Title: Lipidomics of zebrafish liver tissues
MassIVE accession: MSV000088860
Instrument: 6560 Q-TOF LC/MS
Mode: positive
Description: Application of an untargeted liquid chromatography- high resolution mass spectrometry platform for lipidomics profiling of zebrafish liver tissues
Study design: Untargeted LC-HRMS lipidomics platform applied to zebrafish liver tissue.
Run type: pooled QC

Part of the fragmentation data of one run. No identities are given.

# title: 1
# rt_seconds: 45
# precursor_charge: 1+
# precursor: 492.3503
Mz 492.352 Int 1000, Mz 104.993 Int 176, Mz 328.908 Int 69, Mz 197.078 Int 69,
Mz 393.217 Int 31
END

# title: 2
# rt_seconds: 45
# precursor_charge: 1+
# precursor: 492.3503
Mz 492.353 Int 1000, Mz 374.934 Int 182, Mz 164.921 Int 89, Mz 253.141 Int 85,
Mz 149.991 Int 75, Mz 87.041 Int 73
END

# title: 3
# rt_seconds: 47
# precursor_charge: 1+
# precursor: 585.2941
Mz 585.288 Int 1000, Mz 111.046 Int 191, Mz 88.046 Int 146, Mz 271.113 Int 129,
Mz 209.053 Int 129, Mz 419.994 Int 105, Mz 375.202 Int 86, Mz 338.878 Int 82,
Mz 420.970 Int 78, Mz 249.109 Int 53, Mz 307.145 Int 50, Mz 198.916 Int 37,
Mz 262.982 Int 35, Mz 293.147 Int 31, Mz 244.127 Int 21
END

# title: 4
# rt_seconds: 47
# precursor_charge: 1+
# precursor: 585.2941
Mz 585.288 Int 1000, Mz 283.172 Int 236, Mz 502.974 Int 234, Mz 435.168 Int 149,
Mz 185.166 Int 117, Mz 89.059 Int 112, Mz 377.213 Int 97, Mz 340.071 Int 85,
Mz 344.978 Int 82, Mz 201.116 Int 79, Mz 568.823 Int 58, Mz 385.212 Int 55,
Mz 213.113 Int 48, Mz 567.835 Int 42
END

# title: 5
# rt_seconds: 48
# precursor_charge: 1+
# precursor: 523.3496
Mz 523.348 Int 1000, Mz 491.320 Int 580, Mz 85.027 Int 254, Mz 460.293 Int 181,
Mz 496.278 Int 112, Mz 316.932 Int 62, Mz 282.978 Int 47
END

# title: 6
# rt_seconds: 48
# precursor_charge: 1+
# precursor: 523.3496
Mz 523.345 Int 1000, Mz 491.049 Int 82, Mz 438.894 Int 57, Mz 351.227 Int 57,
Mz 491.320 Int 39, Mz 449.818 Int 39, Mz 377.261 Int 23, Mz 507.488 Int 18
END

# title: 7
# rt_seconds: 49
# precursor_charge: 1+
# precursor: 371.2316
Mz 210.150 Int 1000, Mz 128.071 Int 623, Mz 182.175 Int 539, Mz 253.966 Int 344,
Mz 119.084 Int 306, Mz 244.202 Int 297, Mz 154.934 Int 233, Mz 202.970 Int 136,
Mz 144.068 Int 53
END

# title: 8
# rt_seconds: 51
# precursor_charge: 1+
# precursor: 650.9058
Mz 133.085 Int 1000, Mz 89.060 Int 784, Mz 633.371 Int 741, Mz 87.042 Int 443,
Mz 642.384 Int 423, Mz 633.877 Int 360, Mz 642.879 Int 299, Mz 177.110 Int 250,
Mz 239.148 Int 231, Mz 113.059 Int 219, Mz 528.266 Int 211, Mz 131.071 Int 197,
Mz 199.096 Int 182, Mz 240.147 Int 167, Mz 217.110 Int 166, Mz 158.087 Int 156,
Mz 520.320 Int 137, Mz 307.174 Int 135, Mz 287.147 Int 120, Mz 347.163 Int 118,
Mz 284.176 Int 117, Mz 73.067 Int 107
END

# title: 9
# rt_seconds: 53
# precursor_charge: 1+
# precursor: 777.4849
Mz 717.454 Int 1000, Mz 777.481 Int 371, Mz 67.040 Int 193, Mz 662.876 Int 166,
Mz 718.460 Int 162, Mz 719.832 Int 85, Mz 679.515 Int 69, Mz 641.137 Int 67
END

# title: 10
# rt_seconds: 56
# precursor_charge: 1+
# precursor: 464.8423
Mz 464.837 Int 1000, Mz 455.330 Int 656, Mz 400.801 Int 342, Mz 401.813 Int 277,
Mz 128.071 Int 243, Mz 203.140 Int 167, Mz 100.111 Int 156, Mz 404.940 Int 155,
Mz 401.306 Int 101, Mz 111.044 Int 90, Mz 456.331 Int 53
END

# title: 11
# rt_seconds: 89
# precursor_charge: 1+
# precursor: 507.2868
Mz 239.125 Int 1000, Mz 276.192 Int 996, Mz 417.206 Int 673, Mz 229.044 Int 610,
Mz 342.882 Int 529, Mz 404.176 Int 472, Mz 486.890 Int 333, Mz 489.257 Int 331,
Mz 411.661 Int 307, Mz 487.883 Int 271
END

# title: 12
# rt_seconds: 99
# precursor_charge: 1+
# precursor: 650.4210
Mz 177.115 Int 1000, Mz 590.277 Int 496, Mz 171.097 Int 479, Mz 514.294 Int 396,
Mz 374.992 Int 347, Mz 530.256 Int 310, Mz 441.081 Int 259, Mz 441.121 Int 116
END

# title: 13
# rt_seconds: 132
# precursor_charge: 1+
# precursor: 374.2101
Mz 216.950 Int 1000, Mz 131.027 Int 442, Mz 98.975 Int 314, Mz 332.991 Int 226,
Mz 177.161 Int 182, Mz 332.122 Int 174, Mz 210.157 Int 58, Mz 91.057 Int 54
END

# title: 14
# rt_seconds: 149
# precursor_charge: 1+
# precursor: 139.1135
Mz 121.041 Int 1000, Mz 121.102 Int 938, Mz 121.061 Int 622, Mz 139.110 Int 570,
Mz 77.040 Int 498, Mz 121.126 Int 96
END

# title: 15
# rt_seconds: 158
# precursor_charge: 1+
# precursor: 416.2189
Mz 119.086 Int 1000, Mz 120.086 Int 393, Mz 67.051 Int 208, Mz 192.136 Int 206,
Mz 356.926 Int 169, Mz 121.092 Int 153, Mz 193.081 Int 78, Mz 124.044 Int 58,
Mz 297.283 Int 42
END

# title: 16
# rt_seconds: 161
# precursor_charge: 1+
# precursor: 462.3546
Mz 462.348 Int 1000, Mz 184.071 Int 353, Mz 95.084 Int 178, Mz 248.100 Int 152,
Mz 417.226 Int 134, Mz 291.210 Int 129, Mz 222.967 Int 117, Mz 119.080 Int 82,
Mz 346.234 Int 55
END

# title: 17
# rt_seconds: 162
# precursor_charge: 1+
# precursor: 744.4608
Mz 744.452 Int 1000, Mz 95.050 Int 353, Mz 727.431 Int 243, Mz 513.318 Int 237,
Mz 439.233 Int 184, Mz 437.191 Int 158, Mz 439.206 Int 102, Mz 660.079 Int 86,
Mz 221.139 Int 82, Mz 589.445 Int 53
END

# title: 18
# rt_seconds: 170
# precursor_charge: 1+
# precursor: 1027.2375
Mz 417.298 Int 1000, Mz 294.950 Int 861, Mz 966.601 Int 778, Mz 605.272 Int 771,
Mz 648.397 Int 479, Mz 852.809 Int 424
END

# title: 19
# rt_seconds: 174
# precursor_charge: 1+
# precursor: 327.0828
Mz 327.079 Int 1000, Mz 136.100 Int 151, Mz 183.114 Int 149, Mz 175.149 Int 135,
Mz 151.146 Int 123, Mz 295.226 Int 123, Mz 155.043 Int 96, Mz 185.129 Int 75,
Mz 139.070 Int 38
END

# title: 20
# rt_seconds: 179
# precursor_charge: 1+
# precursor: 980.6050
Mz 980.593 Int 1000, Mz 184.073 Int 178, Mz 353.218 Int 113, Mz 824.940 Int 104,
Mz 891.232 Int 65, Mz 578.306 Int 56, Mz 939.061 Int 53, Mz 225.126 Int 50,
Mz 963.576 Int 33, Mz 845.007 Int 23, Mz 808.896 Int 19
END

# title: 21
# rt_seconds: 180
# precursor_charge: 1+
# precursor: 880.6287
Mz 880.620 Int 1000, Mz 756.213 Int 282, Mz 863.591 Int 235, Mz 326.276 Int 213,
Mz 821.016 Int 193, Mz 117.090 Int 76, Mz 723.442 Int 75, Mz 749.784 Int 73,
Mz 821.052 Int 69, Mz 820.973 Int 55, Mz 864.604 Int 52, Mz 874.534 Int 49
END

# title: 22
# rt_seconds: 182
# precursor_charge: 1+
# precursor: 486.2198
Mz 469.182 Int 1000, Mz 383.113 Int 931, Mz 229.079 Int 244, Mz 73.064 Int 160,
Mz 346.336 Int 156, Mz 469.364 Int 132, Mz 299.220 Int 131, Mz 470.187 Int 127,
Mz 209.078 Int 113, Mz 235.096 Int 107, Mz 227.086 Int 81, Mz 149.024 Int 80,
Mz 434.165 Int 80, Mz 198.183 Int 78, Mz 222.142 Int 74, Mz 85.101 Int 60,
Mz 173.102 Int 46, Mz 421.288 Int 42, Mz 329.205 Int 41
END

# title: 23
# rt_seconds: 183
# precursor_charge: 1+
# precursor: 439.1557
Mz 357.146 Int 1000, Mz 89.060 Int 635, Mz 177.111 Int 558, Mz 283.174 Int 403,
Mz 239.150 Int 387, Mz 423.334 Int 352, Mz 71.084 Int 345, Mz 358.150 Int 264,
Mz 198.990 Int 208, Mz 137.057 Int 157, Mz 237.074 Int 153, Mz 95.085 Int 142,
Mz 290.140 Int 134, Mz 381.183 Int 121, Mz 397.231 Int 89, Mz 209.132 Int 84,
Mz 421.224 Int 76, Mz 127.110 Int 62, Mz 133.085 Int 57
END

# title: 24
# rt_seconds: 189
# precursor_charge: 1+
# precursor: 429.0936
Mz 73.047 Int 1000, Mz 371.166 Int 645, Mz 266.155 Int 541, Mz 147.063 Int 493,
Mz 81.071 Int 309, Mz 74.044 Int 258, Mz 394.305 Int 241, Mz 80.948 Int 206,
Mz 341.017 Int 186, Mz 64.979 Int 166, Mz 223.097 Int 147, Mz 171.138 Int 107
END

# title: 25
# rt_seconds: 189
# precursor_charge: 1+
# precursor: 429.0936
Mz 371.165 Int 1000, Mz 73.048 Int 852, Mz 341.016 Int 839, Mz 133.066 Int 345,
Mz 60.061 Int 284, Mz 80.951 Int 240, Mz 309.221 Int 195, Mz 372.164 Int 83,
Mz 411.249 Int 59, Mz 185.094 Int 56
END

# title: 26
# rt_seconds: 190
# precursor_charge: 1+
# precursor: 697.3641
Mz 371.163 Int 1000, Mz 73.030 Int 211, Mz 372.167 Int 135, Mz 327.144 Int 104,
Mz 501.261 Int 69
END

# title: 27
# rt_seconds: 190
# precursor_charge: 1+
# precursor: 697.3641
Mz 371.163 Int 1000, Mz 105.069 Int 158, Mz 294.200 Int 122, Mz 637.294 Int 114,
Mz 220.155 Int 85, Mz 372.169 Int 76, Mz 124.118 Int 75, Mz 161.055 Int 62,
Mz 314.168 Int 55
END

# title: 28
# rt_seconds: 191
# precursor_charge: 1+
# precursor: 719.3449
Mz 719.336 Int 1000, Mz 73.026 Int 362, Mz 371.162 Int 361, Mz 265.162 Int 332,
Mz 119.086 Int 299, Mz 133.100 Int 203, Mz 701.433 Int 197, Mz 227.196 Int 174,
Mz 243.122 Int 166, Mz 621.092 Int 61
END

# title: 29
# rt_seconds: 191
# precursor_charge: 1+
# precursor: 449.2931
Mz 75.043 Int 1000, Mz 209.119 Int 691, Mz 289.160 Int 658, Mz 147.080 Int 593,
Mz 391.246 Int 578, Mz 191.105 Int 477, Mz 225.067 Int 382, Mz 372.149 Int 364,
Mz 287.143 Int 346, Mz 368.138 Int 177, Mz 223.065 Int 131
END

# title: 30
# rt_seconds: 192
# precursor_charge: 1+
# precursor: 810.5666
Mz 175.112 Int 1000, Mz 805.493 Int 856, Mz 513.089 Int 722, Mz 713.225 Int 594,
Mz 625.503 Int 530, Mz 210.119 Int 392, Mz 104.107 Int 340, Mz 564.303 Int 336,
Mz 793.517 Int 329
END

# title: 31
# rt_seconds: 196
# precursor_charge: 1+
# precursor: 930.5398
Mz 590.322 Int 1000, Mz 531.245 Int 149, Mz 591.328 Int 100, Mz 104.108 Int 77,
Mz 896.010 Int 45
END

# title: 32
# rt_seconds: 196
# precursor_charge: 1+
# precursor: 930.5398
Mz 590.321 Int 1000, Mz 109.101 Int 132, Mz 591.322 Int 124, Mz 516.305 Int 70,
Mz 832.751 Int 69, Mz 557.056 Int 52
END

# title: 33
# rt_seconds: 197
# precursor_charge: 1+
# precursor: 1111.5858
Mz 1111.576 Int 1000, Mz 568.335 Int 121, Mz 117.088 Int 104, Mz 544.345 Int 64,
Mz 953.517 Int 55, Mz 184.070 Int 46, Mz 862.276 Int 18
END

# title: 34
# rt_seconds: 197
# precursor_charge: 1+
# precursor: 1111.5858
Mz 1111.578 Int 1000, Mz 516.289 Int 85, Mz 592.323 Int 55, Mz 104.108 Int 51,
Mz 133.064 Int 43
END

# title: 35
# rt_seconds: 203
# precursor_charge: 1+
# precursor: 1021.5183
Mz 1021.510 Int 1000, Mz 291.161 Int 146, Mz 520.342 Int 105, Mz 674.718 Int 60,
Mz 431.223 Int 57
END

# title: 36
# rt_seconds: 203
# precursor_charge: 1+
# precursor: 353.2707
Mz 353.266 Int 1000, Mz 186.189 Int 300, Mz 336.292 Int 182, Mz 149.124 Int 173,
Mz 164.155 Int 125, Mz 123.115 Int 122, Mz 75.043 Int 90, Mz 195.125 Int 45
END

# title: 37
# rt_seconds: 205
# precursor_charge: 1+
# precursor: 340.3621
Mz 340.359 Int 1000, Mz 255.171 Int 364, Mz 91.055 Int 300, Mz 177.128 Int 261,
Mz 235.149 Int 205, Mz 181.097 Int 192, Mz 199.147 Int 153, Mz 213.161 Int 139,
Mz 81.070 Int 139, Mz 281.220 Int 117, Mz 136.043 Int 103, Mz 225.125 Int 102,
Mz 136.070 Int 85, Mz 183.113 Int 83, Mz 135.115 Int 77, Mz 291.213 Int 76,
Mz 308.267 Int 71, Mz 214.174 Int 65, Mz 175.147 Int 62, Mz 257.152 Int 58,
Mz 161.134 Int 49
END

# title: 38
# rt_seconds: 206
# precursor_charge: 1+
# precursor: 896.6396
Mz 327.196 Int 1000, Mz 289.166 Int 979, Mz 612.200 Int 767, Mz 333.189 Int 752,
Mz 802.280 Int 687, Mz 73.066 Int 583, Mz 104.104 Int 523, Mz 681.398 Int 461,
Mz 121.097 Int 459, Mz 309.183 Int 420, Mz 879.597 Int 365, Mz 542.327 Int 356,
Mz 102.957 Int 203
END

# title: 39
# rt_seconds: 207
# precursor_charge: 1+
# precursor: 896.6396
Mz 896.629 Int 1000, Mz 543.328 Int 182, Mz 566.325 Int 142, Mz 599.503 Int 125,
Mz 887.788 Int 121, Mz 669.362 Int 102, Mz 860.226 Int 78, Mz 309.283 Int 47
END

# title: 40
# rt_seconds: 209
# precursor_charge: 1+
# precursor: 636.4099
Mz 184.073 Int 1000, Mz 636.408 Int 164, Mz 473.342 Int 142, Mz 83.051 Int 138,
Mz 185.077 Int 136, Mz 555.349 Int 114, Mz 125.002 Int 73, Mz 394.194 Int 72,
Mz 159.081 Int 69
END

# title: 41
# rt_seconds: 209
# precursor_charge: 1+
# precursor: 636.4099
Mz 184.073 Int 1000, Mz 412.174 Int 114, Mz 555.349 Int 88, Mz 164.078 Int 82,
Mz 124.086 Int 78, Mz 121.051 Int 69, Mz 459.238 Int 50
END

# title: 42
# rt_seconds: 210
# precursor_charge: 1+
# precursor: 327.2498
Mz 327.251 Int 1000, Mz 80.948 Int 560, Mz 239.110 Int 267, Mz 310.127 Int 252,
Mz 133.099 Int 233, Mz 127.109 Int 180, Mz 193.082 Int 163
END

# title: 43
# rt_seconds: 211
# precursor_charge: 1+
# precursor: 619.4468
Mz 184.073 Int 1000, Mz 619.443 Int 476, Mz 87.044 Int 232, Mz 91.053 Int 196,
Mz 371.159 Int 168, Mz 117.087 Int 155, Mz 432.287 Int 141, Mz 208.132 Int 140,
Mz 226.172 Int 134, Mz 507.308 Int 134, Mz 347.199 Int 123, Mz 86.094 Int 101,
Mz 344.255 Int 91, Mz 560.283 Int 83, Mz 185.078 Int 83, Mz 81.072 Int 72,
Mz 499.210 Int 68, Mz 133.087 Int 55
END

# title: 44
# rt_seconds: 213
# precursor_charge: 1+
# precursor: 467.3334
Mz 451.362 Int 1000, Mz 89.062 Int 472, Mz 283.172 Int 346, Mz 283.045 Int 290,
Mz 133.086 Int 287, Mz 407.335 Int 190, Mz 227.081 Int 190, Mz 373.815 Int 136,
Mz 225.064 Int 135, Mz 73.064 Int 111, Mz 227.055 Int 96, Mz 346.005 Int 89,
Mz 359.058 Int 76, Mz 195.120 Int 74, Mz 326.278 Int 42
END

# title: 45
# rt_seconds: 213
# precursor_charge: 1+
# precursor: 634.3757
Mz 634.369 Int 1000, Mz 184.072 Int 211, Mz 313.273 Int 156, Mz 594.348 Int 132,
Mz 518.318 Int 130, Mz 451.301 Int 122, Mz 440.878 Int 116, Mz 79.055 Int 114,
Mz 87.042 Int 100, Mz 278.170 Int 92, Mz 599.423 Int 52, Mz 496.346 Int 51,
Mz 459.276 Int 50, Mz 429.246 Int 47, Mz 581.333 Int 42, Mz 318.072 Int 39,
Mz 575.282 Int 36
END

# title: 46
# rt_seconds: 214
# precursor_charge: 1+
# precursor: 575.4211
Mz 270.317 Int 1000, Mz 518.322 Int 999, Mz 73.067 Int 334, Mz 559.391 Int 312,
Mz 95.086 Int 306, Mz 241.109 Int 263, Mz 229.101 Int 234, Mz 459.249 Int 199,
Mz 184.075 Int 112
END

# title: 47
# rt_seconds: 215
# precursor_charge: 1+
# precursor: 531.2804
Mz 119.086 Int 1000, Mz 184.075 Int 308, Mz 531.273 Int 193, Mz 133.065 Int 189,
Mz 120.087 Int 183, Mz 411.179 Int 116, Mz 124.998 Int 89, Mz 105.110 Int 83,
Mz 307.117 Int 75, Mz 518.318 Int 65, Mz 453.216 Int 57, Mz 235.092 Int 46,
Mz 460.248 Int 45
END

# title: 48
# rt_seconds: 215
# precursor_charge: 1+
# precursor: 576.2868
Mz 459.247 Int 1000, Mz 518.325 Int 706, Mz 104.107 Int 671, Mz 525.311 Int 205,
Mz 86.094 Int 203, Mz 412.174 Int 203, Mz 460.243 Int 174, Mz 146.980 Int 171,
Mz 273.111 Int 165, Mz 519.325 Int 113, Mz 182.950 Int 101
END

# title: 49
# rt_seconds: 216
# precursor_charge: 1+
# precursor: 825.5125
Mz 518.320 Int 1000, Mz 104.105 Int 277, Mz 552.389 Int 234, Mz 662.375 Int 190,
Mz 153.052 Int 183, Mz 555.789 Int 157, Mz 520.216 Int 148, Mz 634.369 Int 108,
Mz 520.317 Int 72, Mz 519.320 Int 71, Mz 635.374 Int 62, Mz 578.272 Int 61,
Mz 438.204 Int 46
END

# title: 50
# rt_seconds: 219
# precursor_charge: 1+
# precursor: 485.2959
Mz 345.327 Int 1000, Mz 133.100 Int 468, Mz 107.069 Int 276, Mz 83.083 Int 105,
Mz 344.321 Int 95, Mz 313.323 Int 90, Mz 100.120 Int 89, Mz 97.099 Int 86,
Mz 161.098 Int 80, Mz 251.105 Int 53
END

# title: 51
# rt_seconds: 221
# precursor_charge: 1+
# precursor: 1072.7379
Mz 1072.727 Int 1000, Mz 544.338 Int 357, Mz 104.105 Int 187, Mz 518.317 Int 146,
Mz 551.383 Int 86, Mz 545.349 Int 66, Mz 522.352 Int 59, Mz 1065.686 Int 58,
Mz 485.258 Int 57, Mz 622.404 Int 49, Mz 519.321 Int 49, Mz 361.359 Int 40,
Mz 1046.741 Int 34
END

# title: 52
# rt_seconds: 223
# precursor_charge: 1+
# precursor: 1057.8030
Mz 1057.789 Int 1000, Mz 184.073 Int 533, Mz 529.399 Int 425, Mz 551.377 Int 304,
Mz 570.353 Int 277, Mz 571.354 Int 256, Mz 530.397 Int 235, Mz 159.063 Int 152,
Mz 104.103 Int 105, Mz 519.315 Int 101, Mz 166.154 Int 99, Mz 544.344 Int 73,
Mz 734.564 Int 69, Mz 528.389 Int 51
END

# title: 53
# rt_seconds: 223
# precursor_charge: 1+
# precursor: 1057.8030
Mz 1057.792 Int 1000, Mz 529.395 Int 164, Mz 957.047 Int 110, Mz 550.374 Int 62,
Mz 544.334 Int 50, Mz 545.196 Int 46, Mz 571.348 Int 42, Mz 570.360 Int 21
END

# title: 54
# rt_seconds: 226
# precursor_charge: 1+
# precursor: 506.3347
Mz 62.062 Int 1000, Mz 465.250 Int 338, Mz 483.255 Int 185, Mz 464.250 Int 134,
Mz 401.982 Int 133
END

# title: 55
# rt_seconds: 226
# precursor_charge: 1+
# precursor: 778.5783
Mz 778.569 Int 1000, Mz 687.360 Int 484, Mz 585.254 Int 95, Mz 347.212 Int 51
END

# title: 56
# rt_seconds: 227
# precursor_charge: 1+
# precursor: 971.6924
Mz 487.352 Int 1000, Mz 486.348 Int 938, Mz 469.345 Int 433, Mz 468.335 Int 294,
Mz 62.061 Int 235, Mz 345.330 Int 203, Mz 485.339 Int 177, Mz 486.294 Int 54,
Mz 216.062 Int 52, Mz 315.337 Int 52, Mz 449.196 Int 48, Mz 270.283 Int 43
END

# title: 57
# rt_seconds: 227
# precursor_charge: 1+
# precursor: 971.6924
Mz 487.353 Int 1000, Mz 486.346 Int 988, Mz 469.338 Int 136, Mz 62.061 Int 103,
Mz 345.329 Int 92, Mz 426.306 Int 81, Mz 485.340 Int 76, Mz 241.142 Int 69,
Mz 468.338 Int 62, Mz 487.582 Int 47
END

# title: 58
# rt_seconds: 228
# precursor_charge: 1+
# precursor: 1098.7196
Mz 612.363 Int 1000, Mz 613.366 Int 167, Mz 104.107 Int 142, Mz 1082.170 Int 76,
Mz 612.644 Int 52, Mz 532.334 Int 49, Mz 612.270 Int 43
END

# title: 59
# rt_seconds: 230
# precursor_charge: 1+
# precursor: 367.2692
Mz 311.200 Int 1000, Mz 119.084 Int 232, Mz 121.099 Int 171, Mz 135.081 Int 117,
Mz 136.087 Int 109, Mz 177.124 Int 103, Mz 69.069 Int 89, Mz 312.203 Int 63
END

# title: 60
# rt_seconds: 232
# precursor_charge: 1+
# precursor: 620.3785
Mz 184.073 Int 1000, Mz 561.293 Int 613, Mz 104.104 Int 558, Mz 262.176 Int 326,
Mz 620.370 Int 274, Mz 481.133 Int 194, Mz 460.342 Int 189, Mz 560.280 Int 171,
Mz 463.366 Int 129, Mz 376.312 Int 87, Mz 282.214 Int 82, Mz 146.985 Int 76,
Mz 437.298 Int 71
END

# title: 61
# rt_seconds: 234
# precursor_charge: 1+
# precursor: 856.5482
Mz 532.336 Int 1000, Mz 451.220 Int 418, Mz 531.319 Int 225, Mz 445.120 Int 139,
Mz 731.157 Int 136, Mz 473.264 Int 114, Mz 86.097 Int 110, Mz 313.236 Int 89,
Mz 299.223 Int 77, Mz 856.539 Int 72, Mz 532.456 Int 57, Mz 530.303 Int 49
END

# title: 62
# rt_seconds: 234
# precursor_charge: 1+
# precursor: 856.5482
Mz 532.338 Int 1000, Mz 856.554 Int 501, Mz 451.216 Int 324, Mz 554.323 Int 203,
Mz 372.158 Int 169, Mz 285.147 Int 123, Mz 473.266 Int 113, Mz 251.183 Int 81,
Mz 81.069 Int 74, Mz 558.358 Int 56, Mz 307.223 Int 51, Mz 533.339 Int 49,
Mz 395.229 Int 43
END

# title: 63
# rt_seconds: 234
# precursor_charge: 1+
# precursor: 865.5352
Mz 785.567 Int 1000, Mz 786.570 Int 262, Mz 532.323 Int 112, Mz 767.560 Int 76,
Mz 618.769 Int 62, Mz 548.352 Int 60, Mz 501.121 Int 51, Mz 99.926 Int 41
END
